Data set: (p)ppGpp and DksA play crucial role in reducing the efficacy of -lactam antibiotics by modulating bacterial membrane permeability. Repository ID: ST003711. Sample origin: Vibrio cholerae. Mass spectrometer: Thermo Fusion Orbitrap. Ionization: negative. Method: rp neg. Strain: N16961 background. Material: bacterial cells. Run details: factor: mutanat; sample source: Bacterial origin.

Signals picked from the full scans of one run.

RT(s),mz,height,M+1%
592,629.0046,2.4e4,-
592,575.0145,2.3e4,-
592,557.0047,2.3e4,-
592,571.0019,2.3e4,-
592,560.9980,2.2e4,-
592,563.0147,2.2e4,-
592,583.0193,2.2e4,-
592,541.0107,2.1e4,-
592,713.0233,2.1e4,-
592,609.0175,2.1e4,-
592,617.0239,2.0e4,-
592,576.9922,2.0e4,-
592,751.0201,1.9e4,-
592,523.0194,1.9e4,-
592,672.9925,1.9e4,-
592,729.0179,1.8e4,-
592,599.0334,1.8e4,-
592,659.0146,1.8e4,-
592,553.0283,1.7e4,-
592,536.9806,1.6e4,-
592,747.0454,1.2e4,-
592,631.0397,1.2e4,-
593,531.0071,3.5e4,-
593,596.9983,3.2e4,-
593,687.0076,3.1e4,-
593,507.0066,3.0e4,-
593,548.9979,2.9e4,-
593,551.0130,2.9e4,-
593,378.9811,2.9e4,-
593,552.9919,2.8e4,-
593,358.9749,2.8e4,-
593,528.9918,2.7e4,-
593,607.0204,2.3e4,-
593,719.0138,2.3e4,-
593,492.9915,2.2e4,-
593,693.4715,2.1e4,-
593,614.9891,1.9e4,-
593,530.9894,1.9e4,-
593,824.4677,1.8e4,-
593,640.9862,1.7e4,-
593,645.0183,1.7e4,-
593,556.9862,1.7e4,-
593,621.0358,1.7e4,-
593,618.9844,1.6e4,-
593,704.9984,1.5e4,-
593,653.0418,1.5e4,-
593,727.0388,1.5e4,-
593,605.0234,1.3e4,-
595,504.9911,3.0e4,-
595,564.9919,2.9e4,-
595,520.9857,2.6e4,-
595,524.9980,2.5e4,-
595,499.0025,2.5e4,-
595,559.0016,2.3e4,-
595,634.9949,2.2e4,-
595,545.0240,2.1e4,-
595,500.9794,2.1e4,-
595,484.9844,2.1e4,-
595,571.0385,1.8e4,-
595,570.9831,1.8e4,-
595,612.9929,1.6e4,-
595,691.0209,1.5e4,-
595,542.9888,1.5e4,-
595,641.0049,1.5e4,-
595,598.9959,1.5e4,-
595,623.0135,1.5e4,-
595,633.0169,1.5e4,-
595,693.0174,1.5e4,-
595,765.0356,1.4e4,-
595,643.0016,1.4e4,-
595,671.0331,1.3e4,-
595,585.0341,1.3e4,-
595,709.0116,1.3e4,-
595,737.0039,1.2e4,-
597,569.0035,2.7e4,-
597,602.9890,2.5e4,-
597,539.0137,2.0e4,-
597,571.0192,2.0e4,-
597,699.0075,1.8e4,-
597,544.9859,1.8e4,-
597,621.0160,1.6e4,-
597,607.0010,1.6e4,-
597,608.9993,1.5e4,-
597,689.0239,1.5e4,-
597,512.9795,1.4e4,-
599,472.9843,2.5e4,-
599,582.9830,1.6e4,-
599,578.9886,1.2e4,-
600,718.4753,2.8e4,-
602,277.1447,2.8e4,-
602,589.0100,2.1e4,-
602,586.9943,1.9e4,-
602,639.0265,1.8e4,-
602,509.2886,1.7e4,-
602,639.0069,1.5e4,-
602,440.9783,1.2e4,-
604,601.0100,2.2e4,-
604,284.9969,1.4e4,-
604,510.9819,1.1e4,-
604,673.0107,1.0e4,-
606,506.3254,3.6e4,-
606,554.9885,1.5e4,-
606,731.0138,1.5e4,-
606,272.9969,1.1e4,-
606,91.0133,9.2e3,-
608,718.5394,3.1e4,50
608,813.4903,2.9e4,-
608,772.4671,2.7e4,-
608,918.4709,2.5e4,-
608,581.0054,2.4e4,-
608,657.0175,1.7e4,-
608,619.0007,1.6e4,-
608,566.9889,1.5e4,-
608,327.1913,1.3e4,-
608,683.0133,1.3e4,-
608,300.9920,1.2e4,-
608,636.9910,9.6e3,-
608,721.0300,9.0e3,-
609,307.1377,2.6e4,-
609,799.4864,2.2e4,-
609,377.2730,1.8e4,-
609,522.9820,1.8e4,-
609,651.0075,1.1e4,-
609,610.9947,9.7e3,-
611,777.5042,2.7e4,-
611,702.5083,2.4e4,-
611,141.0556,1.1e4,-
611,306.9984,9.4e3,-
611,191.9463,7.6e3,-
613,183.0662,3.6e4,-
613,315.2543,2.4e4,-
613,676.4928,2.2e4,43
613,855.4625,1.9e4,-
613,773.4704,1.8e4,-
613,815.5067,1.4e4,-
613,840.4551,1.3e4,-
613,296.9974,1.1e4,-
615,249.1535,2.6e4,-
615,852.4986,1.1e4,-
618,323.1068,3.9e4,-
618,264.0031,3.1e4,-
618,266.3010,3.0e4,-
618,469.1105,2.3e4,-
620,266.2978,2.5e4,-
622,269.2122,3.3e4,-
622,70.1168,2.1e4,-
622,585.2903,1.7e4,-
622,91.0135,1.1e4,-
622,271.2278,8.6e3,-
622,90.9944,8.1e3,-
624,297.2145,2.4e4,-
624,297.2078,1.7e4,-
624,299.2591,1.7e4,-
624,377.1406,6.0e3,-
625,295.7947,2.5e4,-
625,298.5209,2.4e4,-
625,501.1153,2.2e4,-
625,617.2951,1.8e4,-
625,427.1109,1.3e4,-
625,357.1087,1.2e4,-
625,411.1333,9.5e3,-
625,595.3134,8.9e3,-
625,423.0995,6.9e3,-
625,269.0016,5.3e3,-
627,355.1116,2.9e4,-
627,321.1530,2.2e4,-
627,986.6535,1.2e4,-
627,164.9272,7.2e3,-
627,267.0072,5.7e3,-
629,437.2676,1.5e4,-
629,361.0101,7.0e3,-
629,212.9792,6.6e3,-
629,331.0023,5.9e3,-
631,492.2345,3.1e4,-
631,649.5528,1.3e4,-
631,129.9362,7.8e3,-
631,289.0081,7.3e3,-
631,194.9243,7.2e3,-
631,613.0120,7.1e3,-
631,207.1027,5.8e3,-
631,415.0210,5.4e3,-
632,313.2384,3.3e4,-
632,586.2377,3.3e4,30
632,619.4346,2.1e4,39
632,824.4678,1.7e4,77
632,508.2217,1.6e4,-
632,295.2281,1.5e4,-
632,735.4821,1.4e4,50
632,251.0926,1.4e4,-
632,535.2405,1.3e4,-
632,812.5431,8.6e3,-
632,468.9926,7.3e3,-
632,148.9187,7.2e3,-
632,728.4490,7.2e3,-
632,500.9989,7.0e3,-
632,387.1146,6.8e3,-
632,501.0356,6.7e3,-
632,497.0046,6.3e3,-
632,502.9951,6.1e3,-
632,224.9991,6.0e3,-
632,397.0105,5.8e3,-
632,470.9884,5.8e3,-
632,381.2471,5.7e3,-
632,144.0665,5.7e3,-
632,290.9877,5.5e3,-
632,512.9985,5.5e3,-
632,118.9267,5.5e3,-
632,583.0018,4.8e3,-
634,702.4722,3.2e4,36
634,759.5184,2.2e4,55
634,218.9886,9.5e3,-
634,751.4884,8.3e3,-
634,344.9792,6.9e3,-
634,382.9949,6.8e3,-
634,484.2763,6.2e3,-
634,72.9929,6.1e3,-
634,143.0348,5.6e3,-
634,317.0230,5.6e3,-
634,274.9962,5.5e3,-
634,447.0075,5.3e3,-
634,229.1082,4.9e3,-
636,784.5123,3.8e4,53
636,394.1518,3.1e4,-
636,733.5033,1.4e4,-
636,814.4938,1.3e4,-
636,493.0109,7.6e3,-
636,356.9992,7.2e3,-
636,465.0175,6.9e3,-
636,463.0020,5.9e3,-
636,487.0005,5.8e3,-
636,751.0200,5.8e3,-
636,565.0112,5.8e3,-
636,231.0060,5.4e3,-
636,516.9926,5.2e3,-
638,255.2331,1.5e4,-
638,598.5168,9.9e3,-
638,626.5483,9.7e3,-
638,337.0094,6.4e3,-
638,391.1562,6.3e3,-
640,312.6351,3.4e4,-
640,383.1898,1.1e4,-
640,470.1978,1.1e4,-
640,303.0072,9.0e3,-
640,233.0044,8.3e3,-
641,396.1464,2.7e4,-
641,402.1635,1.4e4,-
641,515.1311,8.7e3,-
643,645.3267,2.4e4,-
643,369.1272,2.3e4,-
643,431.5578,7.6e3,-
645,477.3432,3.2e4,-
645,183.0115,3.0e4,-
645,311.1170,3.0e4,-
645,77.9175,1.8e4,-
645,623.3448,1.2e4,-
645,467.3147,1.0e4,-
645,441.1269,9.6e3,-
645,311.4900,7.9e3,-
645,310.8471,7.2e3,-
647,311.2389,3.4e4,-
647,309.7128,3.3e4,-
647,314.1760,2.7e4,-
647,309.7181,1.7e4,-
647,312.6296,1.6e4,-
647,312.1039,9.6e3,-
647,218.9884,6.1e3,-
647,127.0148,6.0e3,-
648,648.4614,2.8e4,35
648,299.2596,2.7e4,-
648,974.6535,2.3e4,56
650,998.6534,2.1e4,74
650,321.2102,1.1e4,-
650,537.3208,5.7e3,-
650,88.0038,4.8e3,-
650,194.9242,4.2e3,-
652,381.0191,4.7e3,-
652,398.9897,4.7e3,-
654,549.2447,1.7e4,-
654,822.4521,1.2e4,47
654,311.2358,9.8e3,-
654,238.9950,7.9e3,-
654,91.0141,7.5e3,-
654,499.0028,6.7e3,-
654,540.9918,6.3e3,-
654,468.9922,6.1e3,-
654,529.0110,5.6e3,-
654,744.4361,5.5e3,-
654,548.9993,5.4e3,-
654,229.1082,4.1e3,-
655,798.4522,1.5e4,-
655,458.9885,8.9e3,-
655,579.0273,7.3e3,-
655,655.0013,6.5e3,-
655,464.9984,6.3e3,-
655,533.0047,6.1e3,-
655,389.0053,6.0e3,-
655,515.0140,5.5e3,-
657,749.4731,1.0e4,-
657,218.9886,9.7e3,-
657,315.0073,9.1e3,-
657,383.0149,8.8e3,-
657,131.0712,7.9e3,-
657,397.0107,6.8e3,-
657,533.0417,5.9e3,-
657,479.0140,5.7e3,-
657,399.0262,5.5e3,-
657,470.9887,5.2e3,-
657,547.0016,5.2e3,-
657,579.0078,4.1e3,-
659,725.4727,1.6e4,49
659,281.2489,1.2e4,-
659,371.0149,6.9e3,-
659,657.4506,6.8e3,-
659,257.0055,6.6e3,-
659,400.9855,6.1e3,-
659,508.9854,5.9e3,-
659,567.0073,5.8e3,-
659,265.0107,5.5e3,-
659,613.0120,5.2e3,-
659,475.0203,5.1e3,-
659,437.0037,5.0e3,-
659,356.9793,4.9e3,-
661,700.4922,1.3e4,-
661,389.2102,8.3e3,-
661,161.0455,6.3e3,-
661,426.9822,5.7e3,-
661,563.0324,5.5e3,-
661,584.9984,4.7e3,-
662,361.1670,3.2e4,-
662,321.2206,3.0e4,-
662,529.3054,2.9e4,-
662,988.6691,1.6e4,85
664,335.1897,3.1e4,-
664,325.2391,2.4e4,-
664,325.1172,1.6e4,-
664,77.1402,8.4e3,-
666,326.7512,2.5e4,-
666,323.6288,2.4e4,-
666,573.3318,1.7e4,-
666,81.4214,1.0e4,-
666,323.6350,9.5e3,-
666,326.7450,9.0e3,-
666,326.2601,7.3e3,-
666,348.9927,6.4e3,-
666,437.2829,6.1e3,-
666,483.0449,5.6e3,-
668,325.1149,2.3e4,-
668,338.1884,1.2e4,-
668,325.1231,1.0e4,-
668,729.4514,8.9e3,-
668,367.0033,8.1e3,-
668,410.2355,6.4e3,-
668,79.5153,5.0e3,-
669,134.8945,3.5e4,-
669,461.1591,2.9e4,30
669,383.1429,1.2e4,-
669,136.8915,1.0e4,-
669,689.4400,9.1e3,-
669,455.1422,9.0e3,-
669,505.3323,7.5e3,-
669,439.1646,6.8e3,-
669,205.0294,6.2e3,-
669,351.0449,5.7e3,-
669,416.9985,5.7e3,-
671,666.0601,2.4e4,57
671,421.2360,1.0e4,-
671,341.1793,5.9e3,-
671,130.9288,5.1e3,-
673,369.2201,2.8e4,-
673,325.2576,2.7e4,-
673,678.4721,1.4e4,-
673,316.9868,4.9e3,-
675,410.1622,1.0e4,-
675,144.0665,8.3e3,-
675,143.0712,5.9e3,-
676,722.4945,3.3e4,-
676,435.2106,1.6e4,-
676,535.0010,8.1e3,-
676,329.0035,7.8e3,-
676,90.9940,7.8e3,-
676,579.0272,7.7e3,-
676,481.0293,7.5e3,-
676,314.9882,7.1e3,-
676,495.0077,7.1e3,-
676,224.9992,5.4e3,-
678,643.4346,3.4e4,34
678,423.0074,2.2e4,-
678,129.9362,1.8e4,-
678,826.4834,1.0e4,-
678,501.0356,8.1e3,-
678,567.0073,7.3e3,-
678,540.9922,7.2e3,-
678,379.0008,7.1e3,-
678,518.9897,7.0e3,-
678,347.0135,6.6e3,-
678,550.9957,6.6e3,-
678,324.9900,6.2e3,-
678,186.9988,5.9e3,-
680,405.0166,2.3e4,-
680,702.4335,1.9e4,40
